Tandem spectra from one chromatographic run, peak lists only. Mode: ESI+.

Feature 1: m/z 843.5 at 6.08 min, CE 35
Product m/z  I
278.0  999
615.7  435

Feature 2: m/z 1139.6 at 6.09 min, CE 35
Product m/z  I
1010.5  48
1053.7  34
1081.6  999
1082.6  28
1111.5  25
1121.6  404

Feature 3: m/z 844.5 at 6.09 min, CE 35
Product m/z  I
625.5  999
628.9  268
784.6  867

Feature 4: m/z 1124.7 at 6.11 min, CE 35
Product m/z  I
899.5  24
994.6  55
995.7  73
1037.6  22
1038.6  42
1065.6  666
1066.6  999
1095.6  31
1096.6  35
1105.7  170
1106.7  243

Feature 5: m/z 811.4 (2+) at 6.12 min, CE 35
Product m/z  I
666.2  200
679.9  369
680.6  459
722.7  214
736.3  738
737.0  999
788.1  282
789.0  95
793.2  112
801.7  88
1065.6  105
1164.5  218
1165.5  200
1221.6  102

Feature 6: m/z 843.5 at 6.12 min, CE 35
Product m/z  I
587.1  999

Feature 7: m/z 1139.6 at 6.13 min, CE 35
Product m/z  I
1010.7  26
1053.6  34
1081.6  999
1082.7  23
1111.8  31
1121.6  383

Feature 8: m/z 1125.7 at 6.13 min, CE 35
Product m/z  I
864.6  23
899.7  26
995.7  62
996.6  64
1038.8  30
1039.7  35
1066.6  872
1067.7  999
1096.7  25
1097.7  43
1106.7  203
1107.7  251

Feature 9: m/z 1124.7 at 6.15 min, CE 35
Product m/z  I
853.1  21
864.1  22
864.7  29
995.7  62
1038.7  57
1062.6  31
1065.9  144
1066.6  999
1067.6  94
1096.7  52
1106.7  293

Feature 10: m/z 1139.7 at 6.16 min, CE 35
Product m/z  I
914.6  29
1010.5  54
1053.6  29
1081.6  999
1082.5  70
1111.7  22
1121.6  446
1122.6  41

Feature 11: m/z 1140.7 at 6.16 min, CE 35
Product m/z  I
745.7  21
979.6  28
1038.9  23
1054.6  49
1081.4  46
1082.6  999
1112.5  21
1122.6  336

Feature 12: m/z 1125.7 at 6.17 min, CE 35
Product m/z  I
1067.3  999
1067.9  441
1097.5  835

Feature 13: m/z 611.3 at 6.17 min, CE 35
Product m/z  I
195.2  154
366.4  144
367.2  179
368.2  114
369.4  190
397.3  472
398.3  999
399.4  446
437.3  150
448.3  481
449.3  952
450.4  593
578.4  166
579.3  176

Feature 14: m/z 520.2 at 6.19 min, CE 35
Product m/z  I
163.2  100
171.0  31
255.0  999
416.7  249
417.4  42

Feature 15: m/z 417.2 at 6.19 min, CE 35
Product m/z  I
144.9  38
163.0  146
171.1  23
219.0  22
255.0  999
324.7  86
325.3  38

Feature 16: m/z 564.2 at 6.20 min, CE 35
Product m/z  I
163.0  26
255.0  999
325.0  49
416.3  24
416.9  302

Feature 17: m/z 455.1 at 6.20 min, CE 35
Product m/z  I
293.1  999
437.1  332

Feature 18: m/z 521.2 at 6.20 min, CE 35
Product m/z  I
163.0  322
164.0  36
172.3  58
255.0  999
256.0  605
281.4  80
325.1  54
416.6  61
417.6  174
428.4  45

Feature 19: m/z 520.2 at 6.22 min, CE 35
Product m/z  I
163.0  84
255.0  999
324.6  67
416.8  239
502.4  68

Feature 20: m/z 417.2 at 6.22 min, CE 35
Product m/z  I
163.0  173
254.5  139
255.1  999
324.9  79

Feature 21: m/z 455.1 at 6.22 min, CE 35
Product m/z  I
275.3  624
293.1  999
420.5  78
437.2  167

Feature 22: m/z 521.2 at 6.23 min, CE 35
Product m/z  I
163.1  43
201.2  84
255.1  999
256.1  820
283.0  148
326.1  114
417.3  219
417.9  213
503.6  49

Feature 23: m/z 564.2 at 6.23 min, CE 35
Product m/z  I
255.0  999
416.7  279

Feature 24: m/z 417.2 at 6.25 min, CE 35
Product m/z  I
163.0  138
237.1  28
255.0  999
325.0  81

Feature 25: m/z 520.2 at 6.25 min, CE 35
Product m/z  I
163.0  107
255.0  999
325.2  29
416.7  150

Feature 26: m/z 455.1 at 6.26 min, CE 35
Product m/z  I
187.2  526
293.2  999
352.1  190
354.1  383
409.3  200
438.8  273

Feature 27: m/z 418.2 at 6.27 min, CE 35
Product m/z  I
143.7  68
163.0  50
164.0  197
240.4  58
255.0  952
256.0  999
286.1  46
289.9  36
304.2  128
325.0  42
328.0  69
343.1  56
376.1  65
400.1  82

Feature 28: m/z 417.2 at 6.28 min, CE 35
Product m/z  I
127.1  24
145.0  48
163.1  212
254.9  999
324.6  106

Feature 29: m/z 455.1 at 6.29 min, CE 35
Product m/z  I
207.1  764
274.8  999
293.1  755

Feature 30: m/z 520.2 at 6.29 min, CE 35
Product m/z  I
162.3  66
163.0  150
171.1  62
176.9  91
178.1  76
200.7  36
255.0  999
258.2  38
325.4  22
403.2  33
416.8  753
477.1  47
502.3  23

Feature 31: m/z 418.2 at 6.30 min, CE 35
Product m/z  I
127.2  62
144.9  59
163.1  126
164.2  92
184.0  37
244.3  43
255.0  859
256.0  999
317.1  116
324.8  51
326.2  49
328.2  60
382.1  31
401.5  38

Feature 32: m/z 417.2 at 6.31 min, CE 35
Product m/z  I
145.1  43
163.1  239
255.0  999
324.9  143

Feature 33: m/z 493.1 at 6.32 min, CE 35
Product m/z  I
148.0  65
223.1  126
259.1  136
260.3  46
278.2  88
327.3  33
346.9  296
357.5  113
364.2  191
394.9  112
456.3  47
457.0  181
474.4  999
475.4  925

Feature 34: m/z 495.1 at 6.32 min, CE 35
Product m/z  I
168.6  381
204.1  707
272.9  999
273.5  996
291.3  472
299.1  381
315.2  165
333.1  473
369.2  633
370.5  938

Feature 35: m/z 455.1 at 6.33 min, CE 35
Product m/z  I
244.3  167
245.0  288
293.3  696
353.9  888
357.4  246
409.4  553
436.8  999

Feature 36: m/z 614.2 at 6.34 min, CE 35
Product m/z  I
236.5  207
285.9  217
371.4  318
381.6  257
400.4  910
450.2  496
451.4  306
452.1  631
452.8  999
463.5  193
496.4  160
539.3  354
561.6  484
596.5  454

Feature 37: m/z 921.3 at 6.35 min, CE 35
Product m/z  I
803.8  999

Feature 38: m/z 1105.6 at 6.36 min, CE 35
Product m/z  I
392.3  220
486.1  181
488.1  154
637.5  122
639.4  63
649.3  111
650.2  91
667.3  999
942.3  120
1087.3  281

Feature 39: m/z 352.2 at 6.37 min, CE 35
Product m/z  I
118.1  26
235.1  999

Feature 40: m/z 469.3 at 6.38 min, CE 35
Product m/z  I
235.2  327
351.3  81
352.0  999

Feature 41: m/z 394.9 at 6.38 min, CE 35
Product m/z  I
206.3  344
212.9  181
231.3  999
252.2  531
265.8  510
275.1  686
277.1  374
335.3  112
349.3  404
352.7  146
360.1  358
362.1  504
363.4  836

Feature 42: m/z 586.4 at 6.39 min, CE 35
Product m/z  I
469.2  999

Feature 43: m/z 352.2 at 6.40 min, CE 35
Product m/z  I
118.1  24
235.1  999

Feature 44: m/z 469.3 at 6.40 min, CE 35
Product m/z  I
235.1  358
351.3  98
351.9  999

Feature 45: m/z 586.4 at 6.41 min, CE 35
Product m/z  I
234.9  253
469.2  999

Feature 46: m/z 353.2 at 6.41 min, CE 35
Product m/z  I
191.0  20
235.1  655
236.1  999
263.1  37
307.1  74
308.1  33

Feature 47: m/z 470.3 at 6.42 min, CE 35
Product m/z  I
235.0  175
236.0  104
352.1  537
353.1  999

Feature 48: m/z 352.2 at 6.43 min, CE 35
Product m/z  I
118.2  21
235.1  999

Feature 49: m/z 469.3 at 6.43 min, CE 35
Product m/z  I
235.1  300
351.9  999

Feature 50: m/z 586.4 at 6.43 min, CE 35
Product m/z  I
387.4  460
468.9  999

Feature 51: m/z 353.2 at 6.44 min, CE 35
Product m/z  I
118.1  28
119.2  25
175.0  26
235.1  453
236.2  999
254.8  22
263.1  22
293.1  25
307.1  103
308.1  48
312.3  21
326.2  28

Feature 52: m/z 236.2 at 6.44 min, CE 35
Product m/z  I
118.1  999
119.1  979
132.2  50
133.2  63

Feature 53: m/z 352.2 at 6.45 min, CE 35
Product m/z  I
118.1  31
235.1  999

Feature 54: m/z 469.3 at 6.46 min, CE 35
Product m/z  I
235.2  293
351.9  999

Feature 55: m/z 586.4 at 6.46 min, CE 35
Product m/z  I
424.1  84
468.9  999
500.2  54

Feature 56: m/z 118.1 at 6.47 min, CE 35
Product m/z  I
58.2  694
59.1  999

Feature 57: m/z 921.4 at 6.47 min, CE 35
Product m/z  I
790.2  999

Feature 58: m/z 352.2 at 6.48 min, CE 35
Product m/z  I
118.2  48
235.1  999
306.1  41

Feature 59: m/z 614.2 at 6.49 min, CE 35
Product m/z  I
195.1  880
225.4  768
348.9  264
367.1  528
369.2  386
397.2  407
399.4  389
439.3  999
450.4  477
451.4  369
513.5  589
516.6  355
562.1  978
596.4  918

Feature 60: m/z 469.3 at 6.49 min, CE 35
Product m/z  I
235.2  264
351.9  999

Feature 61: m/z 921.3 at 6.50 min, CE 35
Product m/z  I
566.0  513
587.0  897
789.9  749
853.4  441
867.1  999

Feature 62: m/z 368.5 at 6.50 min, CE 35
Product m/z  I
114.3  294
139.9  210
226.4  210
241.3  258
267.2  313
277.9  157
291.0  159
296.2  340
308.1  522
309.1  232
322.2  355
323.1  149
324.2  871
351.1  999

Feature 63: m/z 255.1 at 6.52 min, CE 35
Product m/z  I
75.1  28
93.0  735
127.1  24
130.3  37
145.0  128
163.0  999
171.2  64
201.1  21
219.1  32
237.1  138

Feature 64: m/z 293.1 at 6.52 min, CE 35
Product m/z  I
101.1  796
109.2  78
164.9  425
181.0  421
223.5  84
239.5  160
257.5  999
261.2  422

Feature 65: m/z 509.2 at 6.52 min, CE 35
Product m/z  I
162.9  113
167.0  300
254.9  999
347.1  147
368.4  179
381.3  392
391.5  67
416.7  221
491.3  44
492.0  43

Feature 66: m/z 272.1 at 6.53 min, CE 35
Product m/z  I
175.2  41
254.4  180
255.0  999

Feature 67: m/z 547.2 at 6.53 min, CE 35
Product m/z  I
170.4  964
205.1  999
219.0  422
261.0  319
364.0  937
421.4  242
474.4  709
529.0  737
535.7  451

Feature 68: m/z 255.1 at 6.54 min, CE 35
Product m/z  I
93.0  694
97.0  23
145.0  68
163.0  999
171.1  63
219.0  28
237.1  144

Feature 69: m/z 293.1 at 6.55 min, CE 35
Product m/z  I
101.1  999
102.2  193
159.0  290
180.5  419
199.4  346
237.2  279
251.3  450

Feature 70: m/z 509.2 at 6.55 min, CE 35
Product m/z  I
163.1  101
167.1  106
208.1  53
253.9  34
254.9  999
329.1  30
380.4  163
381.2  130
388.2  101
435.4  62
473.3  56
491.2  117

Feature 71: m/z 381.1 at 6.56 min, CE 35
Product m/z  I
201.1  420
204.2  30
219.1  560
311.9  315
313.0  999

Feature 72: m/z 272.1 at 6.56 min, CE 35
Product m/z  I
157.0  26
175.3  80
213.2  26
254.5  264
255.2  999

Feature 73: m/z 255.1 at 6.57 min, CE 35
Product m/z  I
93.1  680
127.1  28
144.9  90
163.0  999
171.2  57
200.9  35
219.2  26
237.1  149

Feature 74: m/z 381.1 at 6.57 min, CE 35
Product m/z  I
201.1  656
219.1  448
312.1  395
313.0  999

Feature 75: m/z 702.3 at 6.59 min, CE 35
Product m/z  I
408.1  265
656.0  999
685.2  190

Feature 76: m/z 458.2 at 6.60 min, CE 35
Product m/z  I
134.1  267
278.0  62
295.7  999
325.0  254
368.2  160

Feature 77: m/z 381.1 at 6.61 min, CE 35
Product m/z  I
201.1  334
204.7  46
219.1  608
312.2  322
313.0  999

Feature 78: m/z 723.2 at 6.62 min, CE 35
Product m/z  I
582.8  999

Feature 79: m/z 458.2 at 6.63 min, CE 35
Product m/z  I
134.0  345
277.1  369
295.7  999
324.3  423

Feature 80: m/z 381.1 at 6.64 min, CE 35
Product m/z  I
177.0  27
201.1  432
204.3  21
219.0  285
312.0  247
313.0  999

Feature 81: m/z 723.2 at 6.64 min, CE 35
Product m/z  I
219.2  999
425.8  514
647.4  567

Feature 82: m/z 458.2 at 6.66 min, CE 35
Product m/z  I
277.0  362
277.8  830
295.0  503
429.4  493
438.1  352
439.5  999

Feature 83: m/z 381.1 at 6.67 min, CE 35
Product m/z  I
201.0  697
219.0  523
291.3  30
312.0  355
313.1  999

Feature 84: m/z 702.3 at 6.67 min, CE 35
Product m/z  I
569.0  404
683.9  999

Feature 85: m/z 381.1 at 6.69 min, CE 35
Product m/z  I
201.1  476
218.9  530
255.2  23
312.3  421
313.0  999

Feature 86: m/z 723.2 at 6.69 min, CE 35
Product m/z  I
219.2  692
554.2  589
561.1  666
666.6  999
671.3  797

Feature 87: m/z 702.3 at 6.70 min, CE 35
Product m/z  I
297.9  999
592.1  228
633.8  782
684.0  991

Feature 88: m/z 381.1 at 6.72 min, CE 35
Product m/z  I
201.1  410
219.0  496
312.1  303
313.0  999

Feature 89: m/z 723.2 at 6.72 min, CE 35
Product m/z  I
396.2  150
397.1  268
440.9  401
483.2  999
575.5  649
594.4  407
666.4  254
693.2  917
704.9  412

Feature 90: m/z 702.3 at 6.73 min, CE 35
Product m/z  I
314.7  461
351.8  555
667.1  971
684.8  999
688.2  756

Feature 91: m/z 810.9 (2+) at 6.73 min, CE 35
Product m/z  I
666.2  136
680.1  592
722.7  138
728.0  48
736.6  999
737.4  70
788.2  159
793.6  84
801.7  43
1065.5  70
1164.5  164
1165.6  101
1221.6  75
1222.6  50

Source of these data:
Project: Comparison of leaf metabolites among spinach varieties 2
